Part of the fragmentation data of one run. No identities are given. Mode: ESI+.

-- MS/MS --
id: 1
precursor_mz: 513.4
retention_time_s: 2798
m=513.4 h=100
m=381.3 h=39
m=379.3 h=24
m=226.9 h=22
m=267.2 h=16
m=224.1 h=15
m=510.8 h=15
m=381.3 h=14
m=142.9 h=14
m=159.0 h=14
m=510.3 h=14
m=242.9 h=13
m=46.9 h=13
m=447.2 h=12
m=513.3 h=12
m=172.1 h=12
m=382.3 h=12
m=120.4 h=11

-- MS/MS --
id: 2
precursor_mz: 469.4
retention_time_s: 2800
m=469.4 h=100
m=438.2 h=44
m=172.1 h=33
m=467.8 h=32
m=466.8 h=32
m=282.1 h=31
m=467.4 h=30
m=130.0 h=28
m=266.0 h=27
m=466.3 h=27
m=469.4 h=27
m=401.3 h=26
m=466.3 h=26
m=466.3 h=23
m=467.4 h=23
m=467.3 h=20
m=469.3 h=20
m=269.1 h=13

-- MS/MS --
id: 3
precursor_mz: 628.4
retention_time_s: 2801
m=628.4 h=100
m=625.5 h=40
m=571.4 h=16
m=628.5 h=14
m=626.5 h=14
m=264.2 h=9
m=612.7 h=9
m=149.1 h=9
m=625.4 h=9
m=159.0 h=8
m=541.4 h=8
m=559.4 h=8
m=432.9 h=8
m=624.6 h=8
m=226.9 h=7
m=357.7 h=7
m=354.9 h=7
m=87.6 h=7

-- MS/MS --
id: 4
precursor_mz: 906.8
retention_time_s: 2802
m=227.0 h=100
m=835.7 h=79
m=208.0 h=72
m=770.8 h=61
m=634.9 h=56
m=666.5 h=51
m=725.5 h=51
m=653.6 h=49
m=836.7 h=45
m=726.6 h=42
m=777.6 h=39
m=75.5 h=38
m=594.9 h=35
m=767.5 h=35
m=119.1 h=34
m=495.2 h=34
m=702.9 h=33
m=719.0 h=32

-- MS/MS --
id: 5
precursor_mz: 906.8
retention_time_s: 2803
m=227.0 h=100
m=430.9 h=77
m=783.5 h=64
m=542.5 h=62
m=362.9 h=61
m=208.0 h=59
m=652.6 h=59
m=906.5 h=57
m=904.7 h=54
m=725.6 h=51
m=727.6 h=48
m=509.2 h=47
m=726.6 h=47
m=135.1 h=42
m=771.0 h=39
m=147.0 h=39
m=722.5 h=36
m=725.6 h=36

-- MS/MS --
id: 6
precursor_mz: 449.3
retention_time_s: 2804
m=381.3 h=100
m=382.3 h=19
m=273.9 h=13
m=383.3 h=12
m=84.6 h=11
m=226.9 h=11
m=264.2 h=11
m=98.0 h=11
m=242.9 h=11
m=447.3 h=11
m=135.1 h=10
m=150.8 h=10
m=383.2 h=10
m=134.7 h=10
m=404.3 h=9
m=449.3 h=9
m=449.3 h=9
m=381.8 h=9

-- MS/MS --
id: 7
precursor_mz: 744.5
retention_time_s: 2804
m=227.0 h=100
m=725.5 h=72
m=147.0 h=68
m=560.5 h=68
m=184.1 h=61
m=741.5 h=61
m=744.5 h=60
m=606.6 h=58
m=542.5 h=58
m=559.5 h=57
m=147.1 h=51
m=691.2 h=51
m=381.3 h=50
m=740.5 h=49
m=469.9 h=48
m=558.5 h=48
m=146.0 h=47
m=382.3 h=47

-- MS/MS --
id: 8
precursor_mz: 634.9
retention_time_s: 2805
m=430.9 h=100
m=227.0 h=96
m=159.0 h=87
m=632.4 h=64
m=228.0 h=60
m=362.9 h=57
m=566.9 h=53
m=182.0 h=51
m=478.1 h=50
m=83.8 h=43
m=606.4 h=42
m=598.4 h=41
m=203.6 h=40
m=244.2 h=39
m=631.4 h=37
m=82.9 h=37
m=177.0 h=36
m=363.9 h=36

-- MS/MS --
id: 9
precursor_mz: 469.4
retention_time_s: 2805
m=469.4 h=100
m=266.0 h=40
m=254.2 h=26
m=397.1 h=25
m=466.8 h=25
m=130.0 h=25
m=467.8 h=22
m=267.0 h=21
m=444.2 h=21
m=427.3 h=20
m=469.3 h=20
m=399.2 h=19
m=466.3 h=18
m=466.1 h=17
m=469.5 h=17
m=467.3 h=17
m=131.9 h=16
m=383.4 h=15

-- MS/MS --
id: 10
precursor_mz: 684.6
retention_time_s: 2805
m=615.5 h=100
m=650.9 h=91
m=684.6 h=82
m=650.4 h=68
m=616.5 h=63
m=651.4 h=53
m=616.6 h=38
m=617.5 h=36
m=651.9 h=34
m=617.5 h=31
m=498.9 h=29
m=201.0 h=29
m=548.9 h=27
m=141.1 h=26
m=187.1 h=26
m=430.9 h=25
m=542.5 h=25
m=227.0 h=24

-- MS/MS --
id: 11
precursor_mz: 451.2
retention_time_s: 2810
m=381.3 h=100
m=382.3 h=78
m=403.3 h=27
m=147.1 h=24
m=381.7 h=24
m=221.9 h=21
m=321.1 h=21
m=385.2 h=21
m=449.4 h=20
m=384.2 h=19
m=381.8 h=18
m=381.1 h=18
m=311.0 h=17
m=228.0 h=16
m=451.3 h=16
m=326.9 h=15
m=384.2 h=15
m=380.3 h=14

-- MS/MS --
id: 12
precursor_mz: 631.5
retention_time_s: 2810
m=227.0 h=100
m=628.4 h=87
m=628.9 h=86
m=629.4 h=82
m=430.9 h=79
m=159.0 h=59
m=362.9 h=53
m=147.0 h=24
m=629.0 h=23
m=629.0 h=23
m=104.1 h=21
m=571.4 h=21
m=629.9 h=20
m=631.4 h=20
m=160.0 h=19
m=223.7 h=16
m=492.3 h=16
m=627.5 h=16

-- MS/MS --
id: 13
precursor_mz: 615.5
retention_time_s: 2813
m=615.5 h=100
m=615.5 h=96
m=362.9 h=42
m=615.4 h=41
m=561.4 h=35
m=230.9 h=34
m=226.9 h=33
m=447.9 h=33
m=483.3 h=33
m=375.3 h=32
m=266.0 h=31
m=264.3 h=30
m=319.2 h=30
m=194.1 h=29
m=612.2 h=29
m=421.3 h=28
m=613.4 h=28
m=615.6 h=27

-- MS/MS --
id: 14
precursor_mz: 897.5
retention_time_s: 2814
m=226.9 h=100
m=725.5 h=70
m=430.9 h=49
m=828.6 h=41
m=726.6 h=32
m=627.5 h=31
m=829.8 h=31
m=830.5 h=30
m=407.0 h=29
m=228.1 h=29
m=147.0 h=28
m=218.9 h=28
m=542.5 h=28
m=630.4 h=28
m=897.5 h=27
m=142.1 h=26
m=433.9 h=26
m=451.2 h=26

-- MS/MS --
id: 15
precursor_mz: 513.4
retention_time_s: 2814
m=513.4 h=100
m=159.0 h=42
m=381.3 h=37
m=242.9 h=32
m=511.3 h=31
m=226.9 h=28
m=480.3 h=26
m=135.0 h=25
m=226.8 h=24
m=379.9 h=23
m=247.0 h=21
m=400.9 h=20
m=511.8 h=19
m=175.9 h=18
m=183.1 h=18
m=379.3 h=18
m=294.9 h=18
m=171.0 h=17

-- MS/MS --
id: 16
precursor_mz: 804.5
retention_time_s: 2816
m=804.5 h=100
m=227.0 h=67
m=738.5 h=61
m=739.5 h=58
m=621.5 h=46
m=362.9 h=38
m=147.0 h=34
m=566.9 h=32
m=802.5 h=30
m=184.1 h=27
m=760.5 h=25
m=603.3 h=22
m=430.9 h=21
m=789.4 h=20
m=802.9 h=20
m=167.1 h=18
m=466.2 h=18
m=802.6 h=18

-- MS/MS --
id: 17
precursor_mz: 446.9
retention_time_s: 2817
m=381.3 h=100
m=242.9 h=50
m=382.3 h=34
m=226.9 h=26
m=403.3 h=25
m=445.3 h=24
m=379.3 h=23
m=84.0 h=22
m=179.5 h=21
m=174.9 h=20
m=384.4 h=20
m=243.9 h=18
m=378.9 h=18
m=61.2 h=18
m=310.9 h=18
m=105.8 h=15
m=247.1 h=15
m=406.3 h=15

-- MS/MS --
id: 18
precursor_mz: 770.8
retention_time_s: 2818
m=226.9 h=100
m=498.9 h=36
m=159.0 h=34
m=430.9 h=34
m=362.9 h=29
m=702.9 h=24
m=566.9 h=22
m=768.6 h=22
m=634.9 h=21
m=725.6 h=19
m=147.0 h=17
m=567.9 h=13
m=435.9 h=13
m=770.5 h=11
m=739.2 h=11
m=768.5 h=11
m=499.9 h=11
m=605.5 h=11

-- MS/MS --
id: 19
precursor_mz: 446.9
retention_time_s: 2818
m=381.3 h=100
m=242.9 h=58
m=243.9 h=47
m=140.6 h=34
m=91.0 h=30
m=159.0 h=30
m=271.2 h=29
m=319.2 h=27
m=244.9 h=26
m=227.0 h=25
m=403.3 h=25
m=444.8 h=23
m=102.2 h=23
m=382.3 h=23
m=194.0 h=21
m=106.9 h=20
m=158.5 h=20
m=444.3 h=20

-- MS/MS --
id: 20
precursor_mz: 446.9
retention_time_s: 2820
m=242.9 h=100
m=381.3 h=88
m=244.0 h=45
m=382.3 h=45
m=136.6 h=39
m=403.3 h=38
m=106.9 h=37
m=369.3 h=34
m=82.1 h=33
m=381.4 h=33
m=115.2 h=31
m=151.8 h=31
m=404.3 h=31
m=393.0 h=30
m=149.9 h=30
m=228.0 h=30
m=447.3 h=29
m=445.3 h=28

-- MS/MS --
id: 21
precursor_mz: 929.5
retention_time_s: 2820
m=725.6 h=100
m=227.0 h=76
m=542.5 h=76
m=726.6 h=60
m=794.6 h=59
m=666.5 h=55
m=793.6 h=55
m=159.0 h=53
m=929.5 h=43
m=430.9 h=42
m=378.9 h=41
m=922.8 h=37
m=498.9 h=35
m=703.9 h=33
m=543.5 h=33
m=790.5 h=33
m=430.8 h=31
m=667.5 h=31

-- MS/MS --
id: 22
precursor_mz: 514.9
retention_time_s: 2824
m=174.9 h=100
m=378.9 h=96
m=226.9 h=86
m=381.3 h=79
m=512.4 h=70
m=242.9 h=68
m=310.9 h=68
m=81.5 h=65
m=383.3 h=62
m=447.4 h=60
m=311.9 h=58
m=449.2 h=58
m=512.3 h=58
m=507.1 h=57
m=243.9 h=55
m=312.9 h=52
m=382.3 h=49
m=107.0 h=48

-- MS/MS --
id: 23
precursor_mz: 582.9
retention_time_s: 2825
m=242.9 h=100
m=446.9 h=96
m=310.9 h=95
m=311.1 h=93
m=362.9 h=88
m=164.9 h=87
m=378.9 h=79
m=431.0 h=73
m=243.9 h=69
m=448.9 h=67
m=552.4 h=65
m=227.0 h=64
m=238.4 h=61
m=260.1 h=60
m=515.9 h=59
m=107.0 h=56
m=237.0 h=56
m=556.8 h=56

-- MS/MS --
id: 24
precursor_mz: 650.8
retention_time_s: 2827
m=227.0 h=100
m=446.9 h=100
m=242.9 h=84
m=378.9 h=72
m=246.9 h=58
m=584.9 h=56
m=54.5 h=50
m=159.0 h=50
m=606.4 h=50
m=108.0 h=50
m=176.9 h=49
m=364.9 h=47
m=514.9 h=45
m=614.9 h=45
m=362.9 h=44
m=613.9 h=44
m=107.0 h=43
m=116.3 h=43

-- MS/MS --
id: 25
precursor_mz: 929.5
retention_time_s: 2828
m=666.5 h=100
m=725.6 h=77
m=227.0 h=50
m=929.5 h=44
m=542.5 h=41
m=446.9 h=35
m=793.5 h=34
m=842.5 h=34
m=362.9 h=33
m=794.5 h=31
m=840.9 h=27
m=131.1 h=27
m=926.5 h=27
m=664.5 h=26
m=130.0 h=24
m=543.5 h=24
m=841.5 h=24
m=339.1 h=23

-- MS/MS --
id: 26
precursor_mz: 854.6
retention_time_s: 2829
m=669.5 h=100
m=852.6 h=96
m=226.9 h=88
m=430.9 h=81
m=854.6 h=77
m=378.9 h=73
m=670.5 h=67
m=671.5 h=60
m=795.5 h=57
m=147.0 h=56
m=718.8 h=55
m=379.9 h=52
m=672.5 h=51
m=800.5 h=51
m=793.5 h=49
m=854.8 h=48
m=582.9 h=46
m=795.5 h=45

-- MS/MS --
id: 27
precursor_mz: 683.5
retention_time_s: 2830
m=341.2 h=100
m=362.9 h=91
m=616.5 h=90
m=617.5 h=83
m=615.5 h=79
m=615.5 h=71
m=226.9 h=69
m=616.5 h=69
m=159.0 h=53
m=498.9 h=50
m=266.0 h=49
m=614.6 h=44
m=430.9 h=43
m=669.5 h=42
m=327.3 h=41
m=683.5 h=41
m=584.4 h=41
m=220.4 h=40

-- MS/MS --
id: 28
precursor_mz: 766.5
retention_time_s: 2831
m=227.0 h=100
m=566.9 h=46
m=766.5 h=36
m=430.9 h=30
m=498.9 h=26
m=566.9 h=22
m=725.6 h=22
m=623.5 h=19
m=634.9 h=17
m=702.9 h=17
m=363.0 h=17
m=362.9 h=15
m=70.1 h=14
m=184.1 h=12
m=355.2 h=12
m=109.6 h=12
m=499.0 h=12
m=116.1 h=11

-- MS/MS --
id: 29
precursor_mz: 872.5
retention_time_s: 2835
m=738.6 h=100
m=227.0 h=50
m=739.5 h=46
m=870.5 h=40
m=430.9 h=34
m=242.9 h=29
m=147.0 h=29
m=621.5 h=26
m=872.5 h=26
m=804.6 h=25
m=362.9 h=18
m=666.5 h=18
m=806.5 h=18
m=692.8 h=17
m=804.6 h=17
m=163.0 h=16
m=738.4 h=16
m=366.3 h=16

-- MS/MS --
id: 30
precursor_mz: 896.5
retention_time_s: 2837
m=725.6 h=100
m=227.0 h=60
m=378.9 h=57
m=828.5 h=51
m=769.5 h=45
m=615.5 h=41
m=129.9 h=40
m=738.6 h=39
m=829.6 h=35
m=150.3 h=34
m=803.5 h=34
m=854.6 h=33
m=573.5 h=32
m=474.9 h=31
m=645.5 h=31
m=666.5 h=31
m=825.8 h=31
m=854.5 h=31

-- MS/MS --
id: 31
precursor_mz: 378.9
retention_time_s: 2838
m=242.9 h=100
m=159.0 h=96
m=133.5 h=91
m=107.0 h=87
m=377.3 h=80
m=205.7 h=71
m=278.1 h=71
m=376.3 h=71
m=377.2 h=69
m=174.9 h=67
m=60.3 h=62
m=374.2 h=62
m=141.2 h=58
m=379.2 h=58
m=261.1 h=51
m=335.0 h=49
m=353.2 h=49
m=379.0 h=45

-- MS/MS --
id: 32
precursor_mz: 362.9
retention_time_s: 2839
m=227.0 h=100
m=159.0 h=68
m=159.0 h=16
m=85.2 h=16
m=363.3 h=15
m=91.0 h=14
m=226.8 h=13
m=160.0 h=12
m=363.3 h=12
m=179.0 h=12
m=361.1 h=11
m=123.7 h=9
m=188.0 h=9
m=228.3 h=9
m=228.4 h=8
m=45.2 h=8
m=228.9 h=8
m=363.2 h=8

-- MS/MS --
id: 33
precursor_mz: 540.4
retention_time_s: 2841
m=540.3 h=100
m=242.9 h=56
m=135.0 h=49
m=106.9 h=44
m=298.9 h=44
m=101.5 h=42
m=156.3 h=38
m=162.9 h=38
m=54.2 h=35
m=471.2 h=35
m=538.3 h=35
m=271.0 h=34
m=407.0 h=32
m=474.3 h=32
m=492.4 h=30
m=530.4 h=30
m=227.0 h=30
m=244.9 h=30

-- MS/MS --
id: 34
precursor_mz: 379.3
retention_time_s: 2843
m=379.3 h=100
m=377.2 h=46
m=335.2 h=45
m=160.0 h=44
m=361.8 h=44
m=242.9 h=43
m=174.9 h=37
m=311.1 h=37
m=108.0 h=34
m=74.6 h=33
m=177.2 h=33
m=293.2 h=33
m=318.3 h=33
m=159.0 h=32
m=243.9 h=30
m=339.0 h=30
m=147.9 h=29
m=226.1 h=25

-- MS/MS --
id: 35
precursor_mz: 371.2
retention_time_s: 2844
m=371.2 h=100
m=131.1 h=32
m=369.3 h=27
m=333.3 h=24
m=305.2 h=23
m=371.4 h=22
m=199.0 h=20
m=263.1 h=19
m=369.3 h=19
m=251.9 h=18
m=368.4 h=18
m=301.1 h=17
m=369.4 h=16
m=371.2 h=11
m=164.9 h=11
m=142.4 h=10
m=203.9 h=4

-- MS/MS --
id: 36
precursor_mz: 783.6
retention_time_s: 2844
m=184.1 h=100
m=242.9 h=39
m=498.9 h=32
m=725.6 h=31
m=226.9 h=31
m=232.9 h=24
m=147.0 h=24
m=446.9 h=24
m=514.9 h=22
m=726.6 h=21
m=727.6 h=20
m=645.5 h=19
m=666.5 h=18
m=779.5 h=18
m=158.9 h=17
m=174.9 h=17
m=702.9 h=17
m=59.0 h=16

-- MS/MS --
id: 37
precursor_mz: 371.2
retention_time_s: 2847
m=371.2 h=100
m=369.3 h=43
m=369.4 h=40
m=369.3 h=24
m=45.4 h=23
m=169.0 h=22
m=345.6 h=20
m=329.1 h=20
m=368.4 h=18
m=167.1 h=16
m=246.1 h=16
m=238.0 h=12
m=140.1 h=5

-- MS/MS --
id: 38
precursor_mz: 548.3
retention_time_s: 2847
m=548.3 h=100
m=545.4 h=47
m=518.3 h=45
m=545.4 h=40
m=227.0 h=37
m=347.0 h=37
m=519.3 h=37
m=548.4 h=35
m=518.8 h=31
m=266.0 h=30
m=512.3 h=30
m=546.4 h=29
m=546.5 h=28
m=548.1 h=28
m=230.9 h=27
m=143.1 h=26
m=446.9 h=26
m=380.9 h=25

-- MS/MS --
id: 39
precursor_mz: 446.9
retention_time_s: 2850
m=242.9 h=100
m=381.3 h=47
m=379.3 h=43
m=310.9 h=42
m=445.3 h=39
m=86.5 h=37
m=444.4 h=33
m=405.3 h=33
m=243.4 h=31
m=445.2 h=31
m=381.2 h=31
m=243.1 h=30
m=174.9 h=29
m=310.0 h=29
m=180.3 h=27
m=386.8 h=26
m=139.1 h=25
m=241.9 h=25

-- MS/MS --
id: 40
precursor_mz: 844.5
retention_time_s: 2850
m=844.5 h=100
m=777.5 h=64
m=595.5 h=58
m=779.5 h=55
m=593.4 h=50
m=227.0 h=49
m=717.4 h=45
m=596.5 h=44
m=650.8 h=44
m=86.1 h=44
m=430.9 h=44
m=147.0 h=42
m=775.2 h=38
m=784.3 h=37
m=793.5 h=37
m=844.6 h=37
m=615.7 h=36
m=703.6 h=35

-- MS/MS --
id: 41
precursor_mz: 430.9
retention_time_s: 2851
m=227.0 h=100
m=159.0 h=29
m=227.0 h=16
m=430.8 h=15
m=210.3 h=13
m=228.0 h=13
m=217.6 h=11
m=429.2 h=11
m=292.9 h=10
m=294.9 h=10
m=428.7 h=10
m=429.3 h=10
m=162.1 h=9
m=90.3 h=9
m=220.9 h=9
m=431.3 h=9
m=121.8 h=8
m=49.0 h=7

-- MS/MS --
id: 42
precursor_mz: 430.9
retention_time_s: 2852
m=227.0 h=100
m=159.0 h=20
m=224.9 h=16
m=140.6 h=14
m=268.8 h=13
m=199.0 h=12
m=388.3 h=12
m=429.2 h=12
m=51.6 h=11
m=199.0 h=11
m=347.2 h=11
m=365.1 h=11
m=431.2 h=11
m=108.9 h=10
m=405.8 h=10
m=413.3 h=10
m=227.9 h=10
m=374.2 h=10

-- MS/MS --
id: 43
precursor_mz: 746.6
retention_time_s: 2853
m=184.1 h=100
m=605.5 h=64
m=746.6 h=59
m=744.6 h=46
m=725.6 h=39
m=125.0 h=38
m=128.0 h=35
m=444.3 h=35
m=227.0 h=34
m=543.7 h=34
m=414.3 h=33
m=214.9 h=32
m=493.8 h=32
m=264.3 h=32
m=710.3 h=32
m=477.8 h=31
m=606.6 h=31
m=541.7 h=31

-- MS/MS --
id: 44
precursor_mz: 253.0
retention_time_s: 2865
m=235.0 h=100
m=216.9 h=38
m=253.0 h=29
m=213.9 h=24
m=140.9 h=23
m=232.9 h=22
m=214.9 h=19
m=198.9 h=17
m=194.9 h=16
m=208.4 h=15
m=172.9 h=14
m=214.4 h=13
m=227.4 h=13
m=231.6 h=13
m=170.9 h=12
m=210.0 h=12
m=248.5 h=12
m=194.9 h=12

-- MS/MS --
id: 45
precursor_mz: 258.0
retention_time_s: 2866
m=234.9 h=100
m=214.9 h=65
m=198.9 h=61
m=236.9 h=60
m=154.9 h=53
m=218.9 h=52
m=244.5 h=50
m=101.3 h=49
m=128.9 h=45
m=84.0 h=43
m=235.9 h=43
m=219.9 h=41
m=186.9 h=40
m=197.4 h=40
m=210.9 h=40
m=242.4 h=39
m=230.9 h=38
m=194.9 h=37

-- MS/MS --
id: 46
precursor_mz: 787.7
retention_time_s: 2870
m=184.1 h=100
m=787.7 h=75
m=355.9 h=61
m=602.5 h=61
m=601.5 h=57
m=378.3 h=54
m=720.6 h=50
m=715.7 h=46
m=478.3 h=42
m=577.8 h=42
m=641.9 h=41
m=496.8 h=40
m=725.6 h=40
m=600.8 h=38
m=278.5 h=36
m=219.2 h=35
m=490.6 h=35
m=735.6 h=34

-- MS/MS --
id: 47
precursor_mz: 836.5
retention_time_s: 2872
m=651.5 h=100
m=836.5 h=41
m=652.5 h=34
m=649.5 h=29
m=157.1 h=27
m=95.1 h=27
m=341.3 h=26
m=736.1 h=24
m=428.2 h=24
m=143.1 h=21
m=247.2 h=20
m=187.1 h=19
m=652.6 h=19
m=191.1 h=19
m=184.1 h=18
m=400.2 h=18
m=653.5 h=18
m=57.1 h=18

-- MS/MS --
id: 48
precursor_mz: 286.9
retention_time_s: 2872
m=244.9 h=100
m=247.9 h=75
m=233.9 h=69
m=226.9 h=59
m=234.4 h=52
m=262.9 h=52
m=262.1 h=51
m=283.9 h=51
m=221.9 h=50
m=166.1 h=49
m=251.9 h=47
m=253.7 h=46
m=207.9 h=45
m=209.4 h=45
m=173.0 h=44
m=211.0 h=44
m=230.9 h=44
m=258.9 h=43

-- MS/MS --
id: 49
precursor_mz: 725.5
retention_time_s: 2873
m=184.1 h=100
m=608.2 h=48
m=622.3 h=45
m=467.8 h=43
m=712.2 h=43
m=722.6 h=42
m=684.2 h=42
m=115.1 h=38
m=552.0 h=38
m=147.0 h=38
m=722.6 h=37
m=469.1 h=36
m=659.7 h=36
m=687.4 h=36
m=467.3 h=35
m=265.3 h=35
m=520.5 h=35
m=543.5 h=33

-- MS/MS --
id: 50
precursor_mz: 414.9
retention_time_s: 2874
m=371.3 h=100
m=371.8 h=43
m=362.8 h=40
m=387.9 h=40
m=263.6 h=37
m=347.9 h=36
m=190.1 h=35
m=357.9 h=34
m=283.2 h=34
m=368.7 h=34
m=380.3 h=33
m=358.9 h=32
m=324.0 h=31
m=339.5 h=31
m=363.3 h=31
m=372.3 h=31
m=388.8 h=30
m=242.0 h=30

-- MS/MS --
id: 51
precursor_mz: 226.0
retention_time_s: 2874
m=185.0 h=100
m=157.0 h=57
m=167.0 h=37
m=193.9 h=20
m=187.0 h=18
m=121.0 h=15
m=79.0 h=14
m=182.0 h=14
m=175.0 h=14
m=182.9 h=13
m=189.0 h=13
m=178.4 h=13
m=190.5 h=13
m=95.3 h=12
m=179.0 h=12
m=94.1 h=12
m=201.0 h=12
m=204.9 h=12

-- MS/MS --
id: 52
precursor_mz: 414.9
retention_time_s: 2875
m=380.3 h=100
m=371.3 h=95
m=371.8 h=83
m=365.9 h=72
m=388.9 h=64
m=327.9 h=57
m=368.9 h=56
m=136.9 h=54
m=360.2 h=54
m=374.2 h=53
m=389.5 h=51
m=364.1 h=48
m=350.0 h=47
m=392.9 h=46
m=280.8 h=45
m=283.9 h=45
m=363.4 h=45
m=372.3 h=45

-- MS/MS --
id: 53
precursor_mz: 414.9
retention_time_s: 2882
m=371.3 h=100
m=380.8 h=48
m=380.3 h=48
m=219.8 h=43
m=375.8 h=40
m=393.4 h=33
m=371.8 h=30
m=333.4 h=29
m=396.9 h=29
m=65.0 h=28
m=372.3 h=28
m=394.9 h=28
m=177.0 h=28
m=274.3 h=28
m=354.9 h=28
m=219.9 h=27
m=315.8 h=27
m=372.9 h=27

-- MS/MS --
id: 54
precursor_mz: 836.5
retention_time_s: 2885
m=651.5 h=100
m=652.5 h=52
m=399.3 h=35
m=818.3 h=31
m=141.1 h=30
m=833.7 h=29
m=573.5 h=28
m=836.6 h=28
m=697.7 h=27
m=354.3 h=26
m=398.3 h=26
m=175.1 h=26
m=704.0 h=26
m=653.7 h=25
m=785.1 h=25
m=129.1 h=23
m=224.1 h=22
m=647.5 h=22

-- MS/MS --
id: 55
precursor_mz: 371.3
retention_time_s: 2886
m=354.9 h=100
m=199.0 h=57
m=320.9 h=56
m=63.3 h=55
m=257.9 h=55
m=314.1 h=54
m=295.9 h=52
m=371.3 h=50
m=352.4 h=49
m=282.9 h=47
m=286.8 h=47
m=292.4 h=47
m=299.4 h=47
m=330.4 h=47
m=341.3 h=47
m=268.4 h=46
m=335.0 h=46
m=314.5 h=45

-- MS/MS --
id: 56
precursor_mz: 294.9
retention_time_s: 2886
m=214.9 h=100
m=260.9 h=49
m=253.9 h=48
m=272.4 h=45
m=232.9 h=43
m=258.9 h=43
m=243.0 h=41
m=235.4 h=40
m=211.0 h=40
m=204.9 h=39
m=274.4 h=39
m=284.9 h=39
m=90.8 h=38
m=261.9 h=38
m=269.9 h=38
m=286.4 h=37
m=134.9 h=35
m=153.0 h=35

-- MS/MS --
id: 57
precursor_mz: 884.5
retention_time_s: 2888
m=699.5 h=100
m=51.6 h=85
m=131.1 h=62
m=700.5 h=57
m=793.5 h=56
m=884.5 h=54
m=781.0 h=50
m=184.2 h=41
m=149.1 h=40
m=197.1 h=40
m=651.5 h=40
m=822.5 h=36
m=814.1 h=35
m=865.5 h=33
m=884.6 h=33
m=699.6 h=32
m=742.2 h=31
m=829.3 h=30

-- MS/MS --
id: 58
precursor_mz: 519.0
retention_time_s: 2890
m=507.5 h=100
m=510.0 h=84
m=498.5 h=70
m=457.6 h=56
m=499.0 h=52
m=388.6 h=52
m=498.6 h=52
m=468.1 h=50
m=399.6 h=48
m=472.2 h=47
m=511.7 h=45
m=491.5 h=44
m=431.3 h=42
m=519.0 h=41
m=464.8 h=39
m=490.0 h=38
m=493.0 h=38
m=478.8 h=37

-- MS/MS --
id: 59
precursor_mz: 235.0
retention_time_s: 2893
m=216.9 h=100
m=235.0 h=92
m=198.9 h=68
m=222.9 h=33
m=167.9 h=33
m=200.9 h=31
m=157.0 h=29
m=218.0 h=29
m=173.9 h=26
m=213.0 h=25
m=231.9 h=25
m=167.0 h=23
m=128.6 h=23
m=122.1 h=23
m=204.0 h=23
m=213.9 h=23
m=203.0 h=22
m=190.5 h=20

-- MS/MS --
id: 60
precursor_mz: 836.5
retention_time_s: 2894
m=651.5 h=100
m=612.7 h=40
m=765.6 h=38
m=836.6 h=37
m=97.1 h=36
m=109.1 h=36
m=202.2 h=36
m=405.0 h=35
m=760.6 h=33
m=808.0 h=32
m=653.5 h=31
m=159.1 h=30
m=601.2 h=30
m=739.7 h=30
m=815.4 h=30
m=834.6 h=30
m=836.6 h=30
m=650.1 h=29

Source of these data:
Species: Mus musculus
MS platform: maXis
Sample: material: intestine
Dataset: Autism MIA mouse model 20140808
Accession: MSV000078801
